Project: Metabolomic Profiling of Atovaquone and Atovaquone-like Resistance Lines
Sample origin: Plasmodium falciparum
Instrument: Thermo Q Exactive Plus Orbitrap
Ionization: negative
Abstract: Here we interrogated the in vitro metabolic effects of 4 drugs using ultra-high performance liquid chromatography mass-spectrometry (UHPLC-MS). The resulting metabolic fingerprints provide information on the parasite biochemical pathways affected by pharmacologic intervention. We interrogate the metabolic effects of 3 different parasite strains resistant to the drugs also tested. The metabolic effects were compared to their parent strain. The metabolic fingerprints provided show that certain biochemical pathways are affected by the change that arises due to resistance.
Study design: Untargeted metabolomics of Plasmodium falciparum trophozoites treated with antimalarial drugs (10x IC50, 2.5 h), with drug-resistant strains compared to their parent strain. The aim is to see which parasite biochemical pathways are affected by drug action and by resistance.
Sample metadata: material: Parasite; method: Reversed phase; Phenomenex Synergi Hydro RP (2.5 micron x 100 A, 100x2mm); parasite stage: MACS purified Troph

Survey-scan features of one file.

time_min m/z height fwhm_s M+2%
0.17 87.045 3.2e6 6 -
0.40 87.045 3.6e6 14 -
0.72 151.061 1.3e6 51 1
0.77 201.025 1.0e7 4 14
0.77 343.037 2.4e6 4 29
0.77 202.026 9.9e5 5 10
0.80 283.028 3.5e6 5 14
0.81 365.032 1.7e6 6 14
0.81 447.035 1.6e6 6 11
1.09 141.017 1.3e8 15 1
1.09 223.020 2.5e7 16 1
1.09 387.026 1.4e7 11 -
1.09 156.991 1.1e7 13 -
1.09 238.994 3.8e6 12 8
1.09 633.036 2.1e6 10 -
1.09 731.013 2.0e6 10 -
1.09 715.039 1.2e6 13 -
1.09 169.048 1.1e6 17 -
1.09 322.000 9.2e5 10 -
1.10 486.006 8.5e5 9 -
1.12 469.029 7.5e6 10 -
1.12 649.010 3.7e6 9 -
1.12 664.983 2.0e6 8 13
1.13 305.023 2.3e7 13 2
1.13 320.997 1.0e7 10 -
1.13 403.000 9.5e6 10 6
1.13 485.003 7.0e6 9 -
1.13 567.006 5.2e6 10 -
1.13 551.032 4.6e6 10 4
1.13 500.977 2.5e6 8 11
1.13 418.974 2.5e6 9 13
1.13 582.980 2.4e6 9 15
1.13 336.971 1.6e6 9 -
1.13 746.987 1.3e6 10 -
1.14 158.989 7.7e5 13 -
1.15 236.065 7.7e5 5 -
1.16 263.097 1.6e6 5 5
1.16 184.059 1.1e6 5 -
1.16 154.062 1.0e6 6 -
1.20 186.038 1.7e6 3 -
1.20 213.049 1.5e6 3 -
1.20 324.203 1.0e6 3 -
1.20 156.028 8.0e5 3 -
1.21 227.065 3.0e6 3 -
1.21 401.098 2.1e6 2 5
1.21 104.035 2.0e6 2 -
1.21 335.068 1.5e6 3 7
1.21 483.101 9.3e5 3 -
1.21 170.043 8.3e5 3 -
1.22 319.094 1.2e7 3 4
1.22 131.046 3.5e6 5 -
1.22 239.077 3.0e6 11 2
1.22 405.143 1.6e6 3 3
1.22 364.116 8.0e5 2 -
1.22 88.040 7.8e5 5 -
1.22 113.036 7.6e5 4 -
1.22 391.127 7.4e5 3 -
1.22 323.096 7.3e5 2 -
1.23 145.062 1.7e7 6 1
1.23 327.141 3.7e6 3 -
1.23 300.130 3.5e6 3 -
1.23 286.114 2.8e6 2 -
1.23 118.051 2.0e6 7 -
1.23 270.119 1.6e6 2 -
1.23 325.125 9.6e5 4 -
1.23 313.125 9.2e5 3 -
1.24 497.172 6.7e6 3 7
1.24 369.145 1.2e6 4 -
1.25 383.161 4.7e6 6 4
1.25 735.271 8.1e5 5 17
1.26 130.051 1.1e6 9 -
1.27 713.289 1.7e6 6 12
1.27 418.159 1.7e6 7 -
1.28 238.092 9.2e5 13 -
1.30 237.091 2.4e8 9 4
1.30 419.170 1.1e8 9 4
1.30 475.190 3.2e7 6 8
1.30 417.155 1.1e7 8 -
1.30 238.089 1.2e6 10 -
1.31 181.072 5.3e7 12 1
1.31 179.056 4.1e6 12 -
1.31 241.092 4.1e6 12 -
1.33 658.256 1.3e6 6 9
1.33 616.209 7.7e5 6 8
1.34 378.111 4.7e6 8 4
1.34 420.158 4.6e6 8 -
1.34 322.091 2.1e6 9 -
1.36 424.159 8.7e5 6 -
1.39 242.080 1.7e7 11 1
1.39 140.012 1.5e7 11 1
1.39 168.043 4.4e6 11 1
1.39 114.056 4.1e6 8 1
1.40 217.048 9.2e5 10 -
1.41 323.078 1.9e6 8 -
1.41 401.160 1.0e6 12 5
1.41 281.031 8.5e5 8 -
1.44 296.135 7.8e5 8 -
1.45 415.184 1.4e6 7 2
1.50 195.087 7.4e6 5 1
1.53 163.061 1.2e7 5 1
